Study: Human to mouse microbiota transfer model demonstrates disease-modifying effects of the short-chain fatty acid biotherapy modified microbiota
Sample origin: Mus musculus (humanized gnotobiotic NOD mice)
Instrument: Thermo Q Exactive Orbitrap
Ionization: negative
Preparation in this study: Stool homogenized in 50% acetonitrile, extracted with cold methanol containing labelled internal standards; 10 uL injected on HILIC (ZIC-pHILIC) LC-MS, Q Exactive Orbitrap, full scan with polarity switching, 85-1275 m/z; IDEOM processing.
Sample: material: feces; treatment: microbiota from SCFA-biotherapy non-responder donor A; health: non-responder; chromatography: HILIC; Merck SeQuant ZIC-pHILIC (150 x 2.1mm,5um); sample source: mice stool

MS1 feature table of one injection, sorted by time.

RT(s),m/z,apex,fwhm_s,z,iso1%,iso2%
762,152.0827,4.4e5,24,-,-,-
762,287.1246,3.7e5,30,-,-,-
762,373.1246,3.6e5,17,-,-,-
762,335.1468,3.0e5,15,-,-,-
762,114.0411,2.4e5,7,-,-,-
762,132.0300,2.1e5,11,-,-,-
763,297.1201,5.7e5,27,-,-,-
763,289.1401,5.2e5,42,-,-,-
763,143.0348,4.2e5,26,-,-,-
763,204.0876,3.0e5,32,-,-,-
763,403.0871,2.5e5,10,-,-,-
763,291.0724,2.3e5,76,-,-,-
764,282.0840,2.5e6,21,-,-,-
764,140.9779,2.0e6,119,-,-,-
764,267.0250,3.7e5,13,-,-,-
764,509.0876,2.3e5,25,-,-,-
765,199.0282,7.8e5,25,-,-,-
765,213.0388,4.4e5,34,-,-,-
765,304.0660,4.3e5,22,-,-,-
765,218.0545,3.5e5,22,-,-,-
765,303.0908,3.2e5,12,-,-,-
765,297.1036,3.0e5,21,-,-,-
765,250.1293,2.7e5,15,-,-,-
765,321.0656,2.4e5,23,-,-,-
765,341.0936,2.1e5,10,-,-,-
765,321.0285,2.0e5,15,-,-,-
766,203.0670,1.8e6,18,1,10,-
766,451.3281,7.1e5,134,-,-,-
766,294.9911,5.9e5,25,-,-,-
766,225.0495,3.6e5,21,-,-,-
766,169.0174,3.2e5,15,-,-,-
766,296.9879,3.1e5,21,-,-,-
766,268.9241,2.8e5,91,-,-,-
766,298.1048,2.7e5,27,-,-,-
766,370.1249,2.3e5,29,-,-,-
767,194.0432,2.2e6,29,-,-,-
767,173.0645,6.8e5,25,-,-,-
767,318.0820,5.5e5,24,-,-,-
767,300.0073,3.2e5,26,-,-,-
767,559.1861,2.4e5,21,-,-,-
767,391.0722,2.0e5,9,-,-,-
768,398.0742,2.1e6,25,-,-,-
768,178.0718,1.2e6,15,-,-,-
768,196.0724,1.0e6,21,-,-,-
768,156.0777,3.5e5,17,-,-,-
768,265.0473,3.2e5,7,-,-,-
768,449.1290,2.4e5,56,-,-,-
768,206.9496,2.5e6,95,-,-,-
768,296.0997,2.2e6,22,-,-,-
768,797.1562,8.4e5,24,1,47,-
768,299.0884,7.6e5,18,-,-,-
768,284.0756,7.1e5,65,-,-,-
768,343.1025,3.5e5,28,-,-,-
768,355.1502,2.6e5,27,-,-,-
768,490.3049,2.1e5,72,-,-,-
769,302.0878,2.1e6,22,-,-,-
769,244.0823,7.9e5,62,-,-,-
769,234.0355,6.4e5,27,-,-,-
769,258.1820,5.0e5,19,-,-,-
769,325.0780,3.7e5,15,-,-,-
769,313.0561,3.7e5,19,-,-,-
769,357.0762,3.5e5,14,-,-,-
769,368.0976,2.6e5,30,-,-,-
769,193.0504,2.4e5,46,-,-,-
769,135.0441,2.3e5,13,-,-,-
770,167.0130,2.7e6,14,-,-,-
770,122.0246,1.2e6,16,-,-,-
770,246.0614,4.7e5,21,-,-,-
770,197.0678,2.7e5,16,-,-,-
770,101.9888,2.4e5,108,-,-,-
770,204.9130,2.2e5,22,-,-,-
771,272.9214,4.3e5,79,-,-,-
771,399.0766,3.8e5,13,-,-,-
771,224.0672,2.6e5,17,-,-,-
771,347.1103,2.6e5,38,-,-,-
771,298.9870,2.2e5,25,-,-,-
772,154.0143,9.8e5,23,-,-,-
772,162.0769,8.5e5,18,-,-,-
772,154.0618,6.1e5,34,-,-,-
772,188.9949,2.7e5,13,-,-,-
772,126.9048,2.1e5,22,-,-,-
773,129.0192,9.9e5,26,-,-,-
773,190.0720,5.2e5,36,-,-,-
773,231.0984,4.6e5,23,-,-,-
773,178.0436,2.0e5,30,-,-,-
774,294.9032,1.0e6,87,-,-,-
774,398.5759,9.9e5,24,-,-,-
774,118.0508,3.8e5,16,-,-,-
774,148.0766,3.5e5,15,-,-,-
774,188.0559,2.1e5,40,-,-,-
774,144.0300,2.0e5,34,-,-,-
774,217.0464,2.0e5,11,-,-,-
775,271.0814,2.8e5,51,-,-,-
775,269.0461,2.7e5,47,-,-,-
775,96.9881,2.6e5,94,-,-,-
776,348.0813,6.1e5,17,-,-,-
776,307.0963,5.0e5,25,-,-,-
777,267.0720,1.4e6,27,-,-,-
777,281.0659,6.2e5,33,-,-,-
777,110.0245,3.1e5,32,-,-,-
